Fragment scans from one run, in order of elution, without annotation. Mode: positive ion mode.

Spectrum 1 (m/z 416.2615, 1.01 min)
strong (>30%): 285.1684 303.1779
medium (5-30%): 86.0956 132.1028 137.0456 152.0564 154.0706 172.0829 224.0814 257.1742 267.1568 275.1817 276.1858 277.1811 286.1661 287.1653 304.1788 305.1774 319.1555 321.1884 322.1901 337.1657

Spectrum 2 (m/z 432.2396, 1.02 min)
strong (>30%): 152.0579 206.0714 224.0809 319.1550 337.1660
medium (5-30%): 86.0952 116.0705 132.1028 170.0138 170.0491 171.0321 175.1188 187.0726 188.0598 189.0456 207.0551 219.0807 242.0937 301.1453 302.1294 320.1503 338.1690

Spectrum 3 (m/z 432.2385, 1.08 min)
strong (>30%): 152.0570
medium (5-30%): 86.0951 117.0738 137.0465 153.0589 187.0737 188.0597 206.0707 219.0814 224.0811 242.0939 301.1452 319.1530 337.1670
weak (<5%): 130.0877 175.1186 183.1120 189.0478 201.1252 320.1585 328.0706 344.0538

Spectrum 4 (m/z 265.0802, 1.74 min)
strong (>30%): 120.0808
medium (5-30%): 100.0755 121.0834 166.0875
weak (<5%): 101.0784 103.0531 131.0488 167.0897 198.9819

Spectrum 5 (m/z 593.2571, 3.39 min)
strong (>30%): 279.1346
medium (5-30%): 127.0857 155.0805 187.0714 209.0939 258.1048 280.1350 315.1322 319.1270 336.1568 337.1628
weak (<5%): 136.0749 186.0897 197.1281 243.1375 285.1188 407.1995

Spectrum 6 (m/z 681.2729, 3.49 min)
strong (>30%): 120.0807 191.1187 219.1127 245.0784
medium (5-30%): 102.0538 192.1224 199.0719 201.0893 217.0823 220.1174 227.0685 246.0803 277.1183 316.1148 348.1550 356.1097 374.1200 392.1457 445.1604 463.1762 464.1837 592.2246

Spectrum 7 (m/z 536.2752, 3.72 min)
strong (>30%): 173.1290 201.1237 203.1221
medium (5-30%): 86.0955 104.0530 120.0813 158.1013 174.1321 202.1262 204.1250 205.1209 231.1169 233.1654 287.1440 332.1649
weak (<5%): 129.1025 136.0756 145.0614 159.1017 261.1594 333.1656 377.1461

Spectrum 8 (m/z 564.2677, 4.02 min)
strong (>30%): 159.1141 263.1409
medium (5-30%): 86.0968 110.0718 120.0797 133.0608 136.0755 160.1140 166.0824 185.0921 187.1061 201.1259 203.1032 213.0890 215.1387 219.1118 264.1416 301.1194 302.1367 341.1577 343.1253 378.1693

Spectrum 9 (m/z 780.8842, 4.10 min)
strong (>30%): 86.0956 133.0608 187.1444 215.1389 227.0671 244.0939 262.1049 298.1782 316.1921 344.1821 383.1590 401.1694 657.3819 775.3492
medium (5-30%): 243.1352 300.1227 411.2607 540.3042 558.3157 639.3678 643.2974 776.3489

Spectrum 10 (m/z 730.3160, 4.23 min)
strong (>30%): 159.1133 230.1137 361.1546
medium (5-30%): 119.0805 120.0812 185.0920 187.1081 195.0773 213.0880 217.1345 231.1158 245.1297 302.1341 342.0790 358.2130 360.1550 441.1484 460.2278 473.2429 572.1863 659.3383 699.2833

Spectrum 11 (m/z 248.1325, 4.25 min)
strong (>30%): 159.0849
medium (5-30%): 86.9903 89.0061 97.1005 107.0843 109.0999 120.0840 122.0289 127.1129 160.0880

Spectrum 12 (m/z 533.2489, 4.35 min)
strong (>30%): 120.0809 176.1064 185.0922 213.0880 221.1300 263.1404 327.1317
medium (5-30%): 86.0950 159.0922 186.0926 200.1395 202.0810 214.0971 230.0762 249.1217 264.1437 299.1382 309.1166 328.1313 343.1616 412.2193 440.2140

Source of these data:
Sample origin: Kyphosus vaigiensis
Instrument: maXis
Preparation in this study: Gut section extracts analysed by untargeted LC-MS/MS on a maXis qTOF instrument; extraction blanks included.
Setting: farmed
Treatment: Gracilaria diet
Material: gut (foregut or midgut)
Data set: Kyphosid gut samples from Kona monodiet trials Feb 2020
